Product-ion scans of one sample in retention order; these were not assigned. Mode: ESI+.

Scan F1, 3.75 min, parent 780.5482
- vs [above 50% of base peak]: 401.265
- s [20-50%]: 402.268
- m [5-20%]: 121.064 206.130 303.193 403.270
- w [below 5%]: 94.040 121.889 153.019 189.135 220.136 243.856 287.195 304.198 305.206 317.994 337.075 379.250 401.189 511.141 512.140 622.768 625.077 626.110 643.084 703.094 704.101 721.093

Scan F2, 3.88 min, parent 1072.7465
- vs [above 50% of base peak]: 308.295 528.365
- s [20-50%]: 237.222 529.366
- m [5-20%]: 175.075 193.082 247.131 309.299 336.294 423.323 500.370 510.356
- w [below 5%]: 106.052 114.077 201.118 238.217 254.249 255.249 326.308 327.308 336.254 337.290 354.300 405.315 413.333 501.382 530.368 547.337

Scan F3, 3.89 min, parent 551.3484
- vs [above 50% of base peak]: 551.349
- s [20-50%]: 463.316 464.329
- m [5-20%]: 128.032 283.094 309.298 340.124 399.302 445.263 445.309 463.268 464.284 488.364 532.336
- w [below 5%]: 97.100 131.085 133.099 146.043 215.063 402.321 465.332 506.369 549.532

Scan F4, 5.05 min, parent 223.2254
- vs [above 50% of base peak]: 150.137
- s [20-50%]: 107.086 108.087 122.106 206.199
- m [5-20%]: 81.069 82.076 91.058 93.067 94.071 101.939 106.075 119.060 123.116 132.941 133.065 135.107 136.119 149.132 154.992 177.962

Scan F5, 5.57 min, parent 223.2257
- vs [above 50% of base peak]: 150.137
- s [20-50%]: 93.070 108.086 119.066 149.133 206.196
- m [5-20%]: 78.042 79.055 80.058 82.064 91.056 92.062 94.069 105.045 106.072 107.081 120.063 120.089 137.931 142.950 149.187

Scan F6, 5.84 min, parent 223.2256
- vs [above 50% of base peak]: 150.137 206.198
- s [20-50%]: 92.059 93.071 94.074 108.091 109.101 119.059 122.103 149.132
- m [5-20%]: 77.040 79.054 95.050 95.083 96.936 105.043 105.071 106.071 107.084 116.974 132.954 151.136

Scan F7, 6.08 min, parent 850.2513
- vs [above 50% of base peak]: 225.043 285.013 299.062 355.070 371.103
- s [20-50%]: 91.057 167.055 223.063 300.063 356.070 359.026 429.089 445.121
- m [5-20%]: 109.066 149.044 227.017 239.098 267.001 281.050 286.008 287.009 303.021 360.033 372.102 373.078 430.100 446.114 808.002

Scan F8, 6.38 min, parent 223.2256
- vs [above 50% of base peak]: 94.075 150.138
- s [20-50%]: 91.055 92.062 93.072 107.086 108.090 122.107 124.122 149.130 206.194
- m [5-20%]: 79.054 80.061 95.053 95.086 106.071 109.099 110.105 120.088 121.098 121.137 122.964 123.117 132.959 134.929 152.029 177.958 223.229

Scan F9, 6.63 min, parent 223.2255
- vs [above 50% of base peak]: 108.089 150.136
- s [20-50%]: 81.069 91.054 92.058 105.042 109.105 121.102 122.110 149.132 206.202
- m [5-20%]: 77.037 79.053 80.060 82.078 83.088 96.054 106.073 107.086 118.078 120.066 123.108 124.120 135.110 136.122
- w [below 5%]: 149.111

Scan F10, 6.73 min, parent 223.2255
- vs [above 50% of base peak]: 149.134 150.138
- s [20-50%]: 92.059 93.072 107.085 110.103 121.103 206.196
- m [5-20%]: 77.039 79.054 81.070 82.077 91.041 94.068 95.048 95.084 105.047 106.075 108.089 117.067 119.070 119.089 122.103 124.120 136.122 138.139 142.950 205.200

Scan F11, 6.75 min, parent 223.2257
- vs [above 50% of base peak]: 107.083 149.136 150.136
- s [20-50%]: 93.069 106.073 108.084
- m [5-20%]: 91.054 92.058 94.073 96.041 105.043 105.067 107.140 121.091 122.102 123.117 124.125 132.962 136.127 156.963 166.951 206.201
- w [below 5%]: 79.054

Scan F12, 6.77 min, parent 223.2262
- vs [above 50% of base peak]: 150.137
- s [20-50%]: 93.071 107.086 121.102 149.132
- m [5-20%]: 79.054 81.069 84.090 91.054 94.077 95.052 95.087 96.087 105.046 105.066 106.046 112.117 119.062 119.091 122.103 123.118 124.123 136.121 206.197 223.223
- w [below 5%]: 135.112

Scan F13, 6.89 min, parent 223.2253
- vs [above 50% of base peak]: 150.138
- s [20-50%]: 149.136
- m [5-20%]: 81.069 82.074 91.044 92.057 93.069 94.074 105.045 107.088 108.087 120.064 125.121 135.101 135.117 172.963 206.202 223.226
- w [below 5%]: 84.086 109.100 119.049 120.092 121.102 122.108 132.964 134.106 205.201

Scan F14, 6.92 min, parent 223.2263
- vs [above 50% of base peak]: 107.086 108.089 150.135
- s [20-50%]: 91.057 93.070 95.047 121.098 122.109 149.133
- m [5-20%]: 77.044 92.057 94.074 96.089 105.044 105.069 109.102 110.106 120.090 121.062 123.116 124.123 134.103 148.122 151.140 163.151 164.145 206.196 207.192

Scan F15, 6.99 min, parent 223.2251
- vs [above 50% of base peak]: 150.138
- s [20-50%]: 108.088 136.121 149.135
- m [5-20%]: 79.054 80.059 81.071 91.051 94.071 96.054 105.047 106.047 106.074 107.085 110.101 119.058 123.114 124.120 162.126 206.199
- w [below 5%]: 82.071 92.057 121.098 133.078 207.201 223.225

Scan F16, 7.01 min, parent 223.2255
- vs [above 50% of base peak]: 150.137
- s [20-50%]: 79.054 81.072 94.072 105.071 107.087 108.090 110.105 149.134 206.196
- m [5-20%]: 77.039 81.043 83.088 84.087 91.053 92.064 93.071 95.047 95.087 106.049 106.071 109.096 119.059 120.057 121.102 122.105 136.120 147.115

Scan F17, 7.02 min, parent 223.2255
- vs [above 50% of base peak]: 150.137 206.200
- s [20-50%]: 93.069 105.070 107.086 108.091 123.119 149.128
- m [5-20%]: 79.058 82.071 91.054 92.055 94.075 95.079 104.060 105.044 106.079 107.054 119.088 120.062 124.124 133.103 134.107 135.120 136.128 152.132 207.198 223.224

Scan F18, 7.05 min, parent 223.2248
- vs [above 50% of base peak]: 150.135
- s [20-50%]: 91.055 93.070 124.123 149.133 206.201
- m [5-20%]: 79.052 105.070 107.088 109.101 119.060 120.060 122.103 134.917 135.088 136.121 205.196
- w [below 5%]: 108.089

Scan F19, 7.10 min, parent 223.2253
- vs [above 50% of base peak]: 149.132 150.137
- s [20-50%]: 91.055 108.089 110.106 124.121 206.201
- m [5-20%]: 78.031 79.054 81.070 93.075 94.080 97.944 107.086 119.061 120.091 121.099 121.120 136.124
- w [below 5%]: 95.071

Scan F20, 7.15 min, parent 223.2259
- vs [above 50% of base peak]: 150.137
- s [20-50%]: 93.070 107.087 206.199
- m [5-20%]: 92.058 94.074 95.068 105.069 106.037 106.049 106.079 108.091 109.092 119.056 122.106 136.117 149.134 163.147
- w [below 5%]: 82.072 119.084 164.153

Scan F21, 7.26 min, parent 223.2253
- vs [above 50% of base peak]: 107.085 108.087 150.134
- s [20-50%]: 92.057 106.074 120.070 149.130 206.199 223.226
- m [5-20%]: 80.057 81.067 82.073 93.073 94.074 95.084 96.090 105.046 106.046 107.043 109.103 121.102 135.121 151.134 205.190 206.780
- w [below 5%]: 149.971

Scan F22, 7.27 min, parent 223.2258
- vs [above 50% of base peak]: 149.133 150.135
- s [20-50%]: 92.059 107.085 121.100 206.203
- m [5-20%]: 79.056 80.061 81.068 91.059 93.070 94.072 95.064 95.087 96.088 105.072 106.048 110.101 119.058 122.105 123.114 124.121 135.115 136.119 137.135 164.149 223.223

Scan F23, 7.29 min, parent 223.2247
- vs [above 50% of base peak]: 149.133 150.136
- s [20-50%]: 95.050 107.086 108.090 206.200
- m [5-20%]: 80.057 81.067 82.076 84.907 91.055 92.058 93.023 93.072 94.074 105.047 105.073 106.904 108.071 119.088 120.091 121.099 136.126 154.949 205.194
- w [below 5%]: 119.058

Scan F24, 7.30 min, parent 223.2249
- vs [above 50% of base peak]: 150.137
- s [20-50%]: 91.055 92.057 107.088 108.089 206.199
- m [5-20%]: 83.085 93.068 105.046 106.050 106.076 109.091 121.098 135.117 136.122 149.134 223.224
- w [below 5%]: 97.101

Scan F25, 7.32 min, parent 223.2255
- vs [above 50% of base peak]: 150.137
- s [20-50%]: 93.069 95.084 105.046 105.068 108.090 121.099 122.105 149.130
- m [5-20%]: 77.037 79.056 83.088 91.055 92.056 106.049 106.073 107.087 109.094 122.080 123.122 124.123 136.122 164.153 206.190
- w [below 5%]: 135.115 223.224

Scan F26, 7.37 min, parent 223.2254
- vs [above 50% of base peak]: 149.134 150.135
- s [20-50%]: 93.070 107.088 108.090 122.104 206.200
- m [5-20%]: 79.052 92.058 94.074 95.066 105.048 105.072 106.076 121.099 132.066 133.076 134.079 135.163 148.120 151.140 154.952

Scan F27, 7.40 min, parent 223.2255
- vs [above 50% of base peak]: 149.131 150.135
- s [20-50%]: 91.054 93.068 94.071 107.085 108.091 120.092 122.105 124.123 136.121
- m [5-20%]: 77.038 79.055 81.073 92.059 94.042 95.049 95.085 96.053 96.089 105.042 110.105 121.102 135.109 151.140 205.200 206.200 223.228

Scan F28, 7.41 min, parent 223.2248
- vs [above 50% of base peak]: 149.134 150.136
- s [20-50%]: 91.054 93.065 94.073 105.071 107.089 108.087 121.102 206.199
- m [5-20%]: 78.042 79.055 80.056 82.075 95.085 105.045 106.045 109.058 109.102 119.065 122.105 123.119 124.119 135.119 136.117 205.169 223.225
- w [below 5%]: 110.106

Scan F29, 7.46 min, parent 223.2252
- vs [above 50% of base peak]: 149.133 150.136
- s [20-50%]: 81.071 93.069 105.042 108.090 123.116 206.201
- m [5-20%]: 79.051 91.052 94.074 95.048 106.043 107.065 109.100 110.063 110.104 119.060 120.090 121.106 122.107 124.123 126.134 134.108 150.072

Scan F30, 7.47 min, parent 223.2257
- vs [above 50% of base peak]: 149.133 150.137
- s [20-50%]: 93.069 108.091 110.073 122.107 206.200
- m [5-20%]: 79.055 82.075 91.055 92.056 94.075 95.087 96.090 105.067 106.050 106.074 107.081 110.106 121.094 124.117 132.955 136.122 163.145 164.151 223.223

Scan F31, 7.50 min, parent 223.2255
- vs [above 50% of base peak]: 93.071 150.135
- s [20-50%]: 105.047 106.072 108.093 110.106 122.105 149.132
- m [5-20%]: 78.046 79.056 81.067 82.073 91.053 94.071 95.052 95.085 96.080 106.048 107.086 111.111 116.971 119.087 123.116 134.108 135.116 155.966

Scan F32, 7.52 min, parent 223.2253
- vs [above 50% of base peak]: 150.137
- s [20-50%]: 91.055 93.070 94.070 105.045 107.087 108.089 122.104 136.121 149.133 206.198
- m [5-20%]: 77.042 83.084 92.057 96.047 97.105 106.049 106.076 110.069 110.102 120.063 121.100 123.117
- w [below 5%]: 119.057 207.203

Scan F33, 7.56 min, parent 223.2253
- vs [above 50% of base peak]: 107.087 150.134
- s [20-50%]: 91.054 92.057 94.076 96.087 108.088 119.088 121.104 149.135 206.198
- m [5-20%]: 78.044 79.054 80.058 81.070 93.069 104.044 105.044 109.099 120.091 122.105 135.117 136.121 151.142 164.154
- w [below 5%]: 80.947

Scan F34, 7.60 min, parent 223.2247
- vs [above 50% of base peak]: 93.071 107.084 150.137
- s [20-50%]: 105.047 149.138 206.204
- m [5-20%]: 81.069 82.073 83.084 91.050 92.059 94.074 95.089 105.033 108.088 109.102 121.099 122.105 136.122 141.063 162.138
- w [below 5%]: 109.083

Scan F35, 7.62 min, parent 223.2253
- vs [above 50% of base peak]: 150.136
- s [20-50%]: 78.038 93.068 94.071 105.046 108.089 109.095 110.098 120.067 149.130 206.192
- m [5-20%]: 80.057 92.052 104.051 105.070 107.085 111.106 119.059 123.123 133.079 136.117 150.034 151.140 223.224

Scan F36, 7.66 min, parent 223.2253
- vs [above 50% of base peak]: 150.139
- s [20-50%]: 93.072 149.133 206.203
- m [5-20%]: 79.052 81.071 82.073 94.077 95.051 105.071 107.080 108.090 119.086 121.099 122.105 123.079 124.118 134.109 164.155
- w [below 5%]: 105.045 106.069 206.165

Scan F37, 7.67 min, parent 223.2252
- vs [above 50% of base peak]: 149.134 150.136
- s [20-50%]: 105.068 108.089 206.197
- m [5-20%]: 79.053 81.074 93.077 95.052 107.085 109.061 121.102 122.079 123.119 124.120 150.105 151.138 207.193
- w [below 5%]: 94.074 106.072 107.065 119.061 134.111 136.117 205.195 223.223

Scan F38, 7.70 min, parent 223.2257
- vs [above 50% of base peak]: 150.137
- s [20-50%]: 93.069 105.043 105.070 107.084 206.200
- m [5-20%]: 79.055 80.061 81.070 91.059 92.058 95.051 97.064 97.102 106.050 106.074 108.090 109.102 110.099 119.062 119.085 135.117 136.119 149.131 151.144 205.201
- w [below 5%]: 124.122

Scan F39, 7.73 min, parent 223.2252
- vs [above 50% of base peak]: 150.137
- s [20-50%]: 91.055 107.084 121.101 149.134
- m [5-20%]: 79.052 80.059 82.063 92.058 93.069 94.076 96.092 105.044 108.089 109.100 110.106 122.104 134.080 135.112 136.119 149.175 192.069 206.182 223.225
- w [below 5%]: 206.239

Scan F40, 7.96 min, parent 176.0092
- vs [above 50% of base peak]: 95.009
- s [20-50%]: 86.003 104.013 116.006 125.011
- m [5-20%]: 96.000 97.009 107.001 107.990 116.996 146.009
- w [below 5%]: 77.990 86.993 87.928 87.999 94.983 95.034 100.978 102.956 106.957 108.010 109.024 116.109 116.127 118.993 126.043 156.992 159.179

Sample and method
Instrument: Maxis II HD Bruker q-TOF
Study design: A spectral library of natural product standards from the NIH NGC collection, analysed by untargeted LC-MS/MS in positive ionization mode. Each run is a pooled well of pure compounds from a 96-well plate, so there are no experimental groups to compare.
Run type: standard
Data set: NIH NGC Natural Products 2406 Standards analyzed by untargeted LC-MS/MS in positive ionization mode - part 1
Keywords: Natural Products, NIH, Standards, Spectral libraries, Pure compounds
Accession: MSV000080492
